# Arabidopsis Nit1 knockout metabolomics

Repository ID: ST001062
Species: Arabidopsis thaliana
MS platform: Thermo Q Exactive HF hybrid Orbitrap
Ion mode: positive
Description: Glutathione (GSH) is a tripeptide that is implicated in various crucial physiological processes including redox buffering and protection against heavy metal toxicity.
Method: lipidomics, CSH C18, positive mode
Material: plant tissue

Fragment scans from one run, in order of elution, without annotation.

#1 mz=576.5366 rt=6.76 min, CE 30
mz=81.0700 h=49
mz=95.0857 h=39
mz=183.1591 h=41
mz=219.1631 h=100

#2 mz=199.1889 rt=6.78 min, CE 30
mz=74.0965 h=1
mz=199.1889 h=100

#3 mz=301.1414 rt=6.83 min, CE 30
mz=217.9601 h=2
mz=301.1421 h=100

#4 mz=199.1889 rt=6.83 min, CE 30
mz=74.0967 h=2
mz=199.1889 h=100

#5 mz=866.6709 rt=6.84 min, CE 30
mz=500.3197 h=1
mz=866.6700 h=100

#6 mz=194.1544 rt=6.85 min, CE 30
mz=98.0604 h=1
mz=104.0708 h=3
mz=129.0731 h=2
mz=135.0444 h=3
mz=194.1542 h=100

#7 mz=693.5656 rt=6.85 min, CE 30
mz=77.0592 h=3
mz=77.0649 h=1
mz=693.5650 h=100

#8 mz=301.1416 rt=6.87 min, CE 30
mz=217.9608 h=1
mz=301.1424 h=100

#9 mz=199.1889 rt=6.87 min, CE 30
mz=74.0966 h=1
mz=100.0761 h=1
mz=199.1889 h=100

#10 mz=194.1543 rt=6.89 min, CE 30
mz=98.0602 h=1
mz=104.0708 h=3
mz=129.0727 h=1
mz=135.0444 h=3
mz=194.1541 h=100

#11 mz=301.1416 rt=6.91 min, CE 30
mz=217.9792 h=1
mz=301.1422 h=100

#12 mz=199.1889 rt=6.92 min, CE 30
mz=74.0966 h=2
mz=100.0759 h=1
mz=199.1889 h=100

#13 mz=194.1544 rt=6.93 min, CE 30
mz=98.0600 h=1
mz=104.0709 h=3
mz=129.0734 h=1
mz=135.0443 h=3
mz=194.1541 h=100

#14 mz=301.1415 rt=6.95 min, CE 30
mz=106.0653 h=1
mz=301.1421 h=100

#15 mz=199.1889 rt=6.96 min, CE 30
mz=74.0968 h=2
mz=80.9480 h=1
mz=100.0759 h=1
mz=199.1890 h=100

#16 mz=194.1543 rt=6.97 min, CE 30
mz=98.0602 h=2
mz=104.0709 h=3
mz=129.0730 h=1
mz=135.0443 h=3
mz=194.1542 h=100

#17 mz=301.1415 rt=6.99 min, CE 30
mz=219.1788 h=1
mz=301.1421 h=100

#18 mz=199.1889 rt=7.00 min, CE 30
mz=74.0966 h=2
mz=100.0759 h=1
mz=199.1890 h=100

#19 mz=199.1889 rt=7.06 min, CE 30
mz=74.0965 h=1
mz=199.1889 h=100

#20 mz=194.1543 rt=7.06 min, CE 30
mz=98.0602 h=1
mz=104.0708 h=4
mz=129.0732 h=2
mz=135.0442 h=3
mz=194.1542 h=100

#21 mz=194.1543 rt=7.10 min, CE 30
mz=98.0606 h=1
mz=104.0707 h=4
mz=129.0732 h=2
mz=135.0441 h=3
mz=194.1542 h=100

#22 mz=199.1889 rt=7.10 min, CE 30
mz=74.0965 h=2
mz=199.1890 h=100

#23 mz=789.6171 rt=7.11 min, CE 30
mz=87.7312 h=3
mz=87.7380 h=1
mz=197.3947 h=1
mz=789.6161 h=100

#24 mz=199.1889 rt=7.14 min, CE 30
mz=74.0967 h=2
mz=80.9479 h=1
mz=199.1889 h=100

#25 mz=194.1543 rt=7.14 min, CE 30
mz=98.0601 h=1
mz=104.0708 h=3
mz=129.0730 h=1
mz=135.0443 h=3
mz=194.1541 h=100

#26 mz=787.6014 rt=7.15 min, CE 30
mz=184.0744 h=1
mz=196.8898 h=1
mz=196.9120 h=1
mz=787.6011 h=100

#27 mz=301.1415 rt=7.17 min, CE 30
mz=212.5792 h=3
mz=301.1420 h=100

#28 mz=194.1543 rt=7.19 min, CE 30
mz=98.0602 h=1
mz=104.0708 h=3
mz=129.0730 h=1
mz=135.0441 h=2
mz=194.1541 h=100

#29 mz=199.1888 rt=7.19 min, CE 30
mz=74.0964 h=2
mz=80.9479 h=1
mz=83.0857 h=1
mz=100.0756 h=1
mz=199.1889 h=100

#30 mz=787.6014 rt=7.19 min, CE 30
mz=184.0737 h=1
mz=196.8898 h=1
mz=214.2600 h=1
mz=787.6006 h=100

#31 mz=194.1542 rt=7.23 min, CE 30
mz=98.0600 h=1
mz=104.0709 h=2
mz=129.0731 h=1
mz=135.0440 h=3
mz=194.1542 h=100

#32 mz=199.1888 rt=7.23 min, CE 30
mz=74.0965 h=1
mz=100.0757 h=1
mz=199.1890 h=100

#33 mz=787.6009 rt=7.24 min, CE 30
mz=196.8902 h=1
mz=196.9099 h=1
mz=219.9338 h=1
mz=255.2878 h=1
mz=787.6008 h=100

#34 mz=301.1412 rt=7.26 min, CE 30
mz=217.9870 h=1
mz=301.1422 h=100

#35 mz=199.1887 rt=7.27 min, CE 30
mz=74.0964 h=1
mz=199.1890 h=100

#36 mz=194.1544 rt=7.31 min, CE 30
mz=98.0601 h=1
mz=104.0708 h=2
mz=129.0730 h=1
mz=135.0444 h=3
mz=194.1542 h=100

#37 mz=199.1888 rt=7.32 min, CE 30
mz=74.0966 h=1
mz=100.0758 h=1
mz=199.1890 h=100

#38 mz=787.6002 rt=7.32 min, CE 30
mz=184.0743 h=1
mz=196.8925 h=1
mz=219.1904 h=1
mz=787.6011 h=100

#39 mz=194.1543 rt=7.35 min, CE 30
mz=98.0602 h=1
mz=104.0707 h=3
mz=129.0739 h=1
mz=135.0441 h=3
mz=194.1542 h=100

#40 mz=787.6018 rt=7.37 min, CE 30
mz=184.0739 h=1
mz=196.8902 h=1
mz=196.9129 h=1
mz=787.6009 h=100

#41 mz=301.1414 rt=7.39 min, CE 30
mz=106.0650 h=1
mz=301.1423 h=100

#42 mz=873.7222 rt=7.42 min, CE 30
mz=460.2219 h=5
mz=461.2267 h=6
mz=533.2549 h=15
mz=534.2582 h=43
mz=535.2612 h=35
mz=592.2680 h=6
mz=593.2736 h=45
mz=594.2780 h=100
mz=595.2818 h=76
mz=693.6596 h=9

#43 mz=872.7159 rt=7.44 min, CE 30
mz=459.2188 h=5
mz=460.2227 h=8
mz=461.2304 h=4
mz=533.2553 h=37
mz=534.2584 h=54
mz=592.2687 h=17
mz=593.2747 h=86
mz=594.2794 h=100

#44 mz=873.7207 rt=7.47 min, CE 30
mz=459.2187 h=5
mz=460.2220 h=12
mz=461.2269 h=13
mz=462.2342 h=6
mz=533.2552 h=26
mz=534.2583 h=66
mz=535.2612 h=54
mz=592.2683 h=6
mz=593.2737 h=43
mz=594.2783 h=100
mz=595.2821 h=78

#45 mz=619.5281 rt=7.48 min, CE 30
mz=154.8743 h=1
mz=619.5277 h=100

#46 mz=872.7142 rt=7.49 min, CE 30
mz=459.2186 h=4
mz=460.2224 h=7
mz=461.2299 h=4
mz=533.2549 h=34
mz=534.2582 h=51
mz=592.2687 h=18
mz=593.2746 h=89
mz=594.2792 h=100

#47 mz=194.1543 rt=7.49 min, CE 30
mz=98.0602 h=2
mz=104.0707 h=3
mz=129.0729 h=1
mz=135.0441 h=3
mz=194.1541 h=100

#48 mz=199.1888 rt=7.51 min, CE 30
mz=74.0966 h=1
mz=80.9480 h=1
mz=83.0857 h=1
mz=100.0759 h=1
mz=199.1889 h=100

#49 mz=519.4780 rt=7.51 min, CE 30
mz=129.8632 h=1
mz=519.4777 h=100

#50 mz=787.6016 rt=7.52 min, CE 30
mz=184.0741 h=1
mz=196.8898 h=1
mz=219.1761 h=1
mz=787.6006 h=100

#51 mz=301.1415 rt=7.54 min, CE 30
mz=217.9806 h=1
mz=301.1420 h=100

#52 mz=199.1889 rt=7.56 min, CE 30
mz=74.0965 h=2
mz=80.9477 h=1
mz=100.0758 h=1
mz=199.1888 h=100

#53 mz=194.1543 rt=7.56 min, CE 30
mz=98.0602 h=1
mz=104.0707 h=3
mz=129.0728 h=1
mz=135.0441 h=3
mz=194.1541 h=100

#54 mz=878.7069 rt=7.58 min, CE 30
mz=97.6298 h=4
mz=97.6376 h=1
mz=219.6642 h=1
mz=878.7065 h=100

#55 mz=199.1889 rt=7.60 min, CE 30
mz=74.0965 h=1
mz=80.9479 h=1
mz=100.0757 h=1
mz=199.1889 h=100

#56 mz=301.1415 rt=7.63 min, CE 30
mz=217.9870 h=1
mz=301.1420 h=100

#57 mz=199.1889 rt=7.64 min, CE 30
mz=74.0965 h=2
mz=80.9478 h=1
mz=100.0758 h=1
mz=199.1889 h=100

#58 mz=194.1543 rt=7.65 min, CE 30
mz=98.0603 h=1
mz=104.0708 h=4
mz=129.0727 h=2
mz=135.0441 h=3
mz=194.1542 h=100

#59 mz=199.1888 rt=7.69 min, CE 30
mz=74.0964 h=1
mz=199.1889 h=100

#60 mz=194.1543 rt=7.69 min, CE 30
mz=98.0600 h=1
mz=104.0708 h=4
mz=129.0731 h=2
mz=135.0442 h=3
mz=194.1542 h=100
